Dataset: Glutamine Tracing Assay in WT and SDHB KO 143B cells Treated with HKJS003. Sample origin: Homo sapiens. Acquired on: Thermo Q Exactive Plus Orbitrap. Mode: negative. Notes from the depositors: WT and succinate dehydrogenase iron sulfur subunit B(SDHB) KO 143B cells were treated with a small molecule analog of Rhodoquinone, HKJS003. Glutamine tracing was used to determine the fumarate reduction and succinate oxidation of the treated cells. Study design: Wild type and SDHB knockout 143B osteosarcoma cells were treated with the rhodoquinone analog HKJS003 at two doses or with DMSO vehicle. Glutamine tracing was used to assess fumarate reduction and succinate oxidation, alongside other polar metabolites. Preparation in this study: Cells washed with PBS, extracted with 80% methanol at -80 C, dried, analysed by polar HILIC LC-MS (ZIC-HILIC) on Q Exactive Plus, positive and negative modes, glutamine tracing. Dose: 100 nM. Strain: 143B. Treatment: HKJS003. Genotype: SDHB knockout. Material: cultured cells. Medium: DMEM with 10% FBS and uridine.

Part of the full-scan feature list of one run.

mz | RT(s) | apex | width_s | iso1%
277.088 | 498 | 4.9e5 | 7 | -
153.078 | 498 | 4.6e5 | 7 | 20
108.011 | 498 | 4.6e5 | 16 | -
815.183 | 498 | 3.4e5 | 11 | 38
150.072 | 498 | 2.3e5 | 8 | -
77.027 | 498 | 2.2e5 | 6 | -
361.073 | 498 | 2.1e5 | 9 | -
257.078 | 498 | 1.6e5 | 7 | -
275.089 | 498 | 1.5e5 | 10 | -
251.018 | 498 | 1.5e5 | 10 | -
97.110 | 498 | 1.4e5 | 10 | -
363.062 | 498 | 1.3e5 | 13 | -
480.203 | 498 | 1.2e5 | 17 | 16
81.952 | 498 | 1.1e5 | 10 | -
240.120 | 498 | 1.0e5 | 7 | -
486.088 | 498 | 9.9e4 | 10 | 37
282.252 | 498 | 9.8e4 | 46 | -
363.161 | 498 | 9.0e4 | 17 | -
315.044 | 498 | 7.8e4 | 17 | -
242.151 | 498 | 7.7e4 | 6 | -
362.071 | 498 | 7.5e4 | 10 | -
242.069 | 498 | 6.7e4 | 3 | -
227.000 | 498 | 5.9e4 | 4 | -
343.109 | 499 | 1.2e5 | 16 | -
543.044 | 499 | 7.2e4 | 11 | 37
665.069 | 499 | 6.7e4 | 11 | 22
665.096 | 499 | 6.1e4 | 13 | 55
576.031 | 499 | 6.0e4 | 13 | -
146.058 | 500 | 2.8e5 | 11 | -
105.063 | 500 | 2.3e5 | 14 | -
129.031 | 500 | 2.0e5 | 6 | -
105.050 | 500 | 1.8e5 | 17 | -
136.054 | 500 | 1.4e5 | 7 | -
99.044 | 500 | 1.4e5 | 34 | -
452.137 | 500 | 1.1e5 | 17 | -
182.963 | 500 | 1.0e5 | 6 | -
282.112 | 500 | 9.9e4 | 11 | -
191.019 | 500 | 9.9e4 | 13 | -
238.085 | 500 | 9.4e4 | 4 | -
277.095 | 500 | 6.7e4 | 7 | -
280.106 | 500 | 6.5e4 | 11 | -
361.092 | 500 | 6.3e4 | 10 | -
288.122 | 500 | 5.4e4 | 6 | -
507.151 | 500 | 1.1e5 | 17 | 21
153.077 | 501 | 3.0e5 | 13 | -
304.149 | 501 | 1.5e5 | 7 | -
269.249 | 501 | 1.4e5 | 42 | -
698.079 | 501 | 1.1e5 | 10 | -
105.018 | 501 | 1.0e5 | 6 | -
117.055 | 501 | 1.0e5 | 17 | -
304.106 | 501 | 8.9e4 | 12 | -
436.184 | 501 | 6.2e4 | 7 | -
391.103 | 502 | 8.0e4 | 8 | -
568.156 | 502 | 6.8e4 | 18 | -
164.071 | 503 | 3.8e5 | 239 | -
136.056 | 503 | 2.2e5 | 10 | -
235.075 | 503 | 1.8e5 | 10 | -
234.066 | 503 | 1.7e5 | 10 | -
101.018 | 503 | 1.5e5 | 94 | -
132.048 | 503 | 1.3e5 | 16 | -
235.069 | 503 | 1.1e5 | 10 | -
418.001 | 503 | 9.7e4 | 6 | -
115.051 | 503 | 9.3e4 | 6 | -
114.031 | 503 | 8.9e4 | 6 | -
326.038 | 503 | 7.3e4 | 13 | -
376.102 | 503 | 7.1e4 | 8 | -
233.154 | 503 | 7.0e4 | 13 | -
446.066 | 503 | 6.2e4 | 17 | -
237.082 | 503 | 5.8e4 | 10 | -
232.059 | 503 | 2.9e5 | 10 | -
129.031 | 504 | 4.7e5 | 14 | -
266.089 | 504 | 2.1e5 | 14 | -
494.190 | 504 | 1.4e5 | 11 | 16
319.085 | 504 | 1.2e5 | 7 | -
474.132 | 504 | 9.8e4 | 7 | -
257.176 | 504 | 5.4e4 | 6 | -
297.973 | 504 | 5.3e4 | 6 | -
180.066 | 505 | 2.4e5 | 21 | -
171.042 | 505 | 1.8e5 | 10 | -
318.088 | 505 | 1.6e5 | 8 | -
236.078 | 505 | 1.5e5 | 11 | -
313.071 | 505 | 1.2e5 | 5 | -
309.110 | 505 | 1.1e5 | 17 | 13
115.029 | 505 | 9.8e4 | 14 | -
113.060 | 505 | 9.3e4 | 10 | -
340.070 | 505 | 8.7e4 | 6 | -
341.067 | 505 | 6.7e4 | 6 | -
236.073 | 505 | 6.6e4 | 8 | -
253.145 | 505 | 5.8e4 | 7 | -
502.197 | 506 | 9.8e4 | 8 | -
363.119 | 506 | 5.6e4 | 7 | -
265.083 | 507 | 3.4e5 | 14 | -
163.051 | 507 | 1.3e5 | 11 | -
368.135 | 507 | 1.2e5 | 4 | -
226.073 | 507 | 1.1e5 | 13 | -
161.056 | 507 | 9.6e4 | 7 | -
74.992 | 507 | 9.6e4 | 14 | -
199.133 | 507 | 8.3e4 | 9 | -
335.053 | 507 | 7.8e4 | 6 | -
114.901 | 507 | 5.9e4 | 7 | -
227.992 | 507 | 5.3e4 | 13 | -
431.091 | 507 | 5.0e5 | 10 | -
453.074 | 507 | 6.2e4 | 7 | -
133.039 | 508 | 4.4e5 | 14 | -
74.023 | 508 | 4.2e5 | 14 | -
158.046 | 508 | 3.0e5 | 7 | -
119.024 | 508 | 2.9e5 | 13 | -
216.089 | 508 | 2.3e5 | 13 | -
183.067 | 508 | 2.3e5 | 9 | -
164.046 | 508 | 2.3e5 | 13 | -
341.109 | 508 | 2.3e5 | 9 | 10
190.073 | 508 | 2.2e5 | 13 | -
138.030 | 508 | 2.1e5 | 9 | -
200.093 | 508 | 2.1e5 | 10 | -
123.019 | 508 | 1.9e5 | 13 | -
196.062 | 508 | 1.8e5 | 11 | -
162.078 | 508 | 1.8e5 | 13 | -
160.062 | 508 | 1.7e5 | 4 | -
134.071 | 508 | 1.7e5 | 14 | -
140.045 | 508 | 1.6e5 | 10 | -
174.067 | 508 | 1.6e5 | 11 | -
126.055 | 508 | 1.6e5 | 48 | -
119.060 | 508 | 1.6e5 | 13 | -
155.035 | 508 | 1.6e5 | 6 | -
158.035 | 508 | 1.6e5 | 11 | -
142.040 | 508 | 1.5e5 | 6 | -
199.062 | 508 | 1.5e5 | 9 | -
169.051 | 508 | 1.5e5 | 11 | -
156.056 | 508 | 1.5e5 | 10 | -
204.088 | 508 | 1.5e5 | 9 | -
166.061 | 508 | 1.5e5 | 13 | -
139.050 | 508 | 1.4e5 | 13 | -
172.051 | 508 | 1.4e5 | 7 | -
135.067 | 508 | 1.3e5 | 7 | -
200.057 | 508 | 1.3e5 | 16 | -
98.035 | 508 | 1.2e5 | 10 | -
211.073 | 508 | 1.2e5 | 14 | -
191.093 | 508 | 1.2e5 | 9 | -
110.043 | 508 | 1.2e5 | 11 | -
199.073 | 508 | 1.2e5 | 7 | -
432.089 | 508 | 1.2e5 | 10 | -
135.019 | 508 | 1.1e5 | 14 | -
164.082 | 508 | 1.0e5 | 11 | -
185.046 | 508 | 1.0e5 | 10 | -
203.057 | 508 | 9.6e4 | 6 | -
188.093 | 508 | 9.4e4 | 9 | -
217.073 | 508 | 9.2e4 | 7 | -
83.013 | 508 | 8.7e4 | 7 | -
321.130 | 508 | 8.2e4 | 17 | -
244.084 | 508 | 8.1e4 | 6 | -
158.054 | 508 | 7.8e4 | 7 | -
267.093 | 508 | 6.8e4 | 10 | -
295.094 | 508 | 6.5e4 | 23 | -
271.095 | 508 | 6.2e4 | 6 | -
508.138 | 508 | 5.9e4 | 4 | -
437.105 | 509 | 4.3e5 | 9 | 22
234.099 | 509 | 5.6e4 | 6 | -
185.082 | 510 | 2.5e5 | 11 | -
214.073 | 510 | 2.4e5 | 13 | -
205.073 | 510 | 2.1e5 | 14 | -
150.030 | 510 | 1.8e5 | 13 | -
239.105 | 510 | 1.5e5 | 6 | -
158.071 | 510 | 1.3e5 | 11 | -
203.093 | 510 | 1.3e5 | 11 | -
165.077 | 510 | 1.3e5 | 18 | -
174.078 | 510 | 1.2e5 | 13 | -
165.040 | 510 | 1.0e5 | 9 | -
108.044 | 510 | 9.9e4 | 23 | -
252.100 | 510 | 9.2e4 | 20 | -
124.039 | 510 | 8.9e4 | 11 | -
458.091 | 510 | 7.8e4 | 7 | -
226.109 | 510 | 6.7e4 | 4 | -
459.088 | 510 | 6.5e4 | 6 | -
246.100 | 510 | 6.4e4 | 10 | -
238.085 | 510 | 5.6e4 | 4 | -
264.083 | 511 | 2.4e5 | 12 | -
264.077 | 511 | 1.6e5 | 13 | -
142.050 | 511 | 1.3e5 | 18 | -
117.068 | 511 | 1.1e5 | 16 | -
103.039 | 511 | 1.0e5 | 18 | -
127.014 | 511 | 8.6e4 | 13 | -
165.019 | 511 | 8.2e4 | 13 | -
116.927 | 511 | 7.7e4 | 7 | -
228.990 | 511 | 7.3e4 | 10 | -
296.942 | 511 | 6.3e4 | 13 | -
640.161 | 513 | 2.5e5 | 12 | -
262.070 | 513 | 2.3e5 | 12 | -
146.024 | 513 | 1.7e5 | 17 | -
243.062 | 513 | 1.7e5 | 14 | -
154.086 | 513 | 1.2e5 | 16 | -
125.023 | 513 | 7.8e4 | 7 | -
334.072 | 513 | 2.6e5 | 17 | -
267.087 | 513 | 8.3e4 | 10 | -
662.144 | 513 | 7.6e4 | 11 | -
359.168 | 513 | 6.3e4 | 9 | -
333.075 | 514 | 4.0e5 | 18 | -
641.158 | 514 | 2.5e5 | 13 | -
645.177 | 514 | 2.0e5 | 12 | -
159.102 | 514 | 6.2e4 | 6 | -
140.071 | 514 | 5.8e4 | 6 | -
328.059 | 514 | 3.2e5 | 17 | -
635.143 | 514 | 1.0e5 | 11 | 49
619.253 | 514 | 8.6e4 | 14 | 44
609.254 | 514 | 8.4e4 | 13 | -
633.269 | 514 | 7.9e4 | 11 | -
663.140 | 514 | 5.9e4 | 11 | -
309.069 | 515 | 3.1e5 | 14 | -
646.175 | 515 | 2.5e5 | 13 | 41
293.083 | 515 | 2.1e5 | 14 | -
638.284 | 515 | 1.6e5 | 11 | -
625.189 | 515 | 1.6e5 | 10 | -
613.161 | 515 | 1.4e5 | 13 | -
311.118 | 515 | 1.3e5 | 13 | -
306.101 | 515 | 9.1e4 | 13 | -
614.159 | 515 | 8.8e4 | 9 | -
646.284 | 515 | 8.5e4 | 14 | 54
305.045 | 515 | 8.3e4 | 25 | -
227.068 | 515 | 6.1e4 | 10 | -
264.101 | 515 | 5.8e4 | 10 | -
652.299 | 516 | 1.0e5 | 14 | 47
593.144 | 516 | 5.4e4 | 7 | -
618.178 | 517 | 3.8e5 | 9 | -
619.175 | 517 | 3.4e5 | 10 | 40
623.194 | 517 | 2.8e5 | 10 | -
152.534 | 517 | 2.3e5 | 10 | -
306.095 | 517 | 2.3e5 | 13 | -
637.286 | 517 | 2.2e5 | 13 | -
155.540 | 517 | 1.9e5 | 9 | -
632.269 | 517 | 1.7e5 | 10 | -
259.095 | 517 | 1.6e5 | 14 | -
225.099 | 517 | 1.6e5 | 12 | -
96.976 | 517 | 1.5e5 | 28 | -
143.045 | 517 | 1.4e5 | 13 | -
177.033 | 517 | 1.1e5 | 9 | -
77.773 | 517 | 9.8e4 | 13 | -
141.091 | 517 | 9.2e4 | 9 | -
598.162 | 517 | 7.2e4 | 11 | 63
152.001 | 517 | 7.1e4 | 6 | -
329.030 | 517 | 6.7e4 | 9 | -
623.270 | 517 | 2.6e5 | 11 | -
618.253 | 517 | 1.9e5 | 13 | -
604.237 | 517 | 6.7e4 | 11 | -
610.252 | 517 | 6.6e4 | 11 | 52
624.192 | 518 | 3.2e5 | 10 | -
624.268 | 518 | 1.8e5 | 14 | 40
291.084 | 518 | 1.6e5 | 9 | -
288.066 | 518 | 1.5e5 | 13 | -
166.017 | 518 | 1.4e5 | 9 | -
160.006 | 518 | 1.1e5 | 10 | -
329.055 | 518 | 9.7e4 | 16 | -
127.075 | 518 | 9.3e4 | 13 | -
254.078 | 518 | 8.6e4 | 14 | -
227.165 | 518 | 6.5e4 | 6 | -
626.189 | 518 | 5.8e4 | 10 | -
233.115 | 518 | 5.8e4 | 11 | -
369.008 | 518 | 5.7e4 | 10 | -
651.301 | 519 | 1.2e5 | 13 | -
294.080 | 519 | 1.2e5 | 13 | -
642.157 | 519 | 1.0e5 | 11 | -
78.958 | 520 | 4.0e5 | 7 | -
278.103 | 520 | 3.8e5 | 14 | -
155.042 | 520 | 3.3e5 | 14 | -
273.086 | 520 | 1.6e5 | 12 | -
72.008 | 520 | 1.5e5 | 24 | -
191.019 | 520 | 1.4e5 | 11 | -
236.096 | 520 | 9.8e4 | 10 | -
76.519 | 520 | 7.6e4 | 9 | -
304.061 | 520 | 7.2e4 | 13 | -
639.284 | 520 | 7.2e4 | 11 | -
266.116 | 520 | 6.5e4 | 17 | -
528.148 | 520 | 5.8e4 | 7 | -
160.051 | 521 | 4.9e5 | 7 | -
173.082 | 521 | 4.9e5 | 7 | -
172.062 | 521 | 4.7e5 | 10 | -
177.077 | 521 | 4.7e5 | 8 | -
135.055 | 521 | 4.4e5 | 6 | -
116.024 | 521 | 4.4e5 | 8 | -
225.089 | 521 | 3.7e5 | 3 | -
212.094 | 521 | 3.7e5 | 7 | -
216.089 | 521 | 3.6e5 | 7 | -
213.089 | 521 | 3.4e5 | 7 | -
117.020 | 521 | 3.3e5 | 7 | -
158.046 | 521 | 3.2e5 | 8 | -
214.073 | 521 | 3.2e5 | 8 | -
210.078 | 521 | 3.1e5 | 8 | -
120.019 | 521 | 3.1e5 | 8 | -
228.089 | 521 | 3.1e5 | 3 | -
151.121 | 521 | 3.0e5 | 14 | -
123.019 | 521 | 3.0e5 | 8 | -
134.071 | 521 | 3.0e5 | 6 | -
174.066 | 521 | 2.9e5 | 10 | -
162.078 | 521 | 2.8e5 | 6 | -
161.082 | 521 | 2.8e5 | 7 | -
166.061 | 521 | 2.8e5 | 8 | -
200.093 | 521 | 2.7e5 | 7 | -
119.060 | 521 | 2.5e5 | 6 | -
201.078 | 521 | 2.4e5 | 7 | -
96.055 | 521 | 2.3e5 | 14 | -
97.039 | 521 | 2.3e5 | 8 | -
229.084 | 521 | 2.1e5 | 4 | -
155.035 | 521 | 2.1e5 | 7 | -
111.055 | 521 | 2.1e5 | 13 | -
191.057 | 521 | 2.1e5 | 6 | -
255.100 | 521 | 2.1e5 | 3 | -
237.089 | 521 | 2.1e5 | 4 | -
108.055 | 521 | 2.0e5 | 11 | -
159.030 | 521 | 2.0e5 | 6 | -
134.057 | 521 | 1.9e5 | 7 | -
232.084 | 521 | 1.8e5 | 6 | -
199.073 | 521 | 1.8e5 | 6 | -
230.104 | 521 | 1.7e5 | 3 | -
343.083 | 521 | 1.5e5 | 12 | -
165.040 | 521 | 1.5e5 | 8 | -
242.105 | 521 | 1.4e5 | 12 | -
257.116 | 521 | 1.4e5 | 4 | -
241.084 | 521 | 1.3e5 | 10 | -
338.066 | 521 | 1.3e5 | 10 | -
224.094 | 521 | 1.3e5 | 8 | -
244.084 | 521 | 1.2e5 | 4 | -
267.100 | 521 | 1.2e5 | 8 | -
188.093 | 521 | 1.2e5 | 6 | -
196.072 | 521 | 1.2e5 | 10 | -
307.114 | 521 | 1.1e5 | 10 | -
344.080 | 521 | 1.1e5 | 10 | -
335.075 | 521 | 9.3e4 | 10 | -
222.078 | 521 | 9.0e4 | 4 | -
278.109 | 521 | 8.9e4 | 4 | -
247.095 | 521 | 8.8e4 | 4 | -
251.105 | 521 | 8.7e4 | 17 | -
242.068 | 521 | 8.0e4 | 6 | -
315.090 | 521 | 7.8e4 | 14 | -
153.060 | 521 | 7.3e4 | 6 | -
543.114 | 521 | 6.9e4 | 6 | -
311.273 | 521 | 6.9e4 | 13 | -
228.099 | 521 | 6.8e4 | 10 | -
322.091 | 521 | 6.7e4 | 11 | -
521.133 | 521 | 2.7e5 | 7 | 39
227.068 | 521 | 6.9e4 | 4 | -
548.131 | 521 | 6.6e4 | 7 | 49
75.020 | 523 | 4.9e5 | 13 | -
93.008 | 523 | 4.8e5 | 8 | -
187.062 | 523 | 4.2e5 | 10 | -
137.035 | 523 | 4.0e5 | 10 | -
190.073 | 523 | 3.3e5 | 7 | -
125.035 | 523 | 3.3e5 | 11 | -
119.024 | 523 | 3.0e5 | 8 | -
110.984 | 523 | 2.7e5 | 13 | -
138.066 | 523 | 2.6e5 | 6 | -
527.147 | 523 | 2.3e5 | 9 | -
138.030 | 523 | 2.2e5 | 10 | -
135.030 | 523 | 2.2e5 | 10 | -
183.067 | 523 | 2.0e5 | 6 | -
158.035 | 523 | 1.9e5 | 7 | -
196.062 | 523 | 1.9e5 | 8 | -
115.014 | 523 | 1.8e5 | 10 | -
158.071 | 523 | 1.8e5 | 6 | -
139.050 | 523 | 1.7e5 | 7 | -
204.089 | 523 | 1.5e5 | 7 | -
115.015 | 523 | 1.4e5 | 11 | -
158.081 | 523 | 1.3e5 | 6 | -
256.084 | 523 | 1.0e5 | 4 | -
240.089 | 523 | 9.2e4 | 7 | -
227.105 | 523 | 8.8e4 | 3 | -
230.068 | 523 | 8.3e4 | 13 | -
534.136 | 523 | 7.1e4 | 8 | 40
362.150 | 523 | 6.9e4 | 7 | -
241.012 | 523 | 6.2e4 | 4 | -
283.192 | 523 | 5.4e4 | 6 | -
223.028 | 523 | 5.4e4 | 6 | -
325.115 | 523 | 4.1e5 | 10 | -
526.150 | 523 | 3.5e5 | 9 | -
468.130 | 523 | 8.2e4 | 12 | -
132.041 | 524 | 5.0e5 | 10 | -
104.062 | 524 | 3.4e5 | 13 | -
135.067 | 524 | 2.6e5 | 11 | -
321.095 | 524 | 1.8e5 | 11 | -
97.110 | 524 | 1.7e5 | 10 | -
320.098 | 524 | 1.6e5 | 12 | -
115.050 | 524 | 1.2e5 | 6 | -
360.050 | 524 | 1.0e5 | 10 | -
83.012 | 524 | 9.3e4 | 6 | -
423.031 | 524 | 8.6e4 | 10 | -
254.104 | 524 | 8.0e4 | 4 | -
325.102 | 524 | 7.5e4 | 6 | -
246.099 | 524 | 7.2e4 | 6 | -
263.105 | 524 | 6.0e4 | 6 | -
310.919 | 524 | 5.8e4 | 4 | -
349.049 | 524 | 5.7e4 | 18 | -
267.233 | 524 | 5.6e4 | 6 | -
290.117 | 524 | 5.6e4 | 3 | -
361.047 | 524 | 7.4e4 | 10 | -
495.157 | 524 | 6.3e4 | 10 | -
105.059 | 525 | 2.7e5 | 10 | -
134.063 | 525 | 1.4e5 | 13 | -
297.244 | 525 | 1.1e5 | 33 | -
494.160 | 525 | 9.9e4 | 10 | -
310.129 | 525 | 8.7e4 | 4 | -
238.109 | 525 | 8.7e4 | 4 | -
309.132 | 525 | 8.4e4 | 10 | -
359.052 | 525 | 7.8e4 | 7 | -
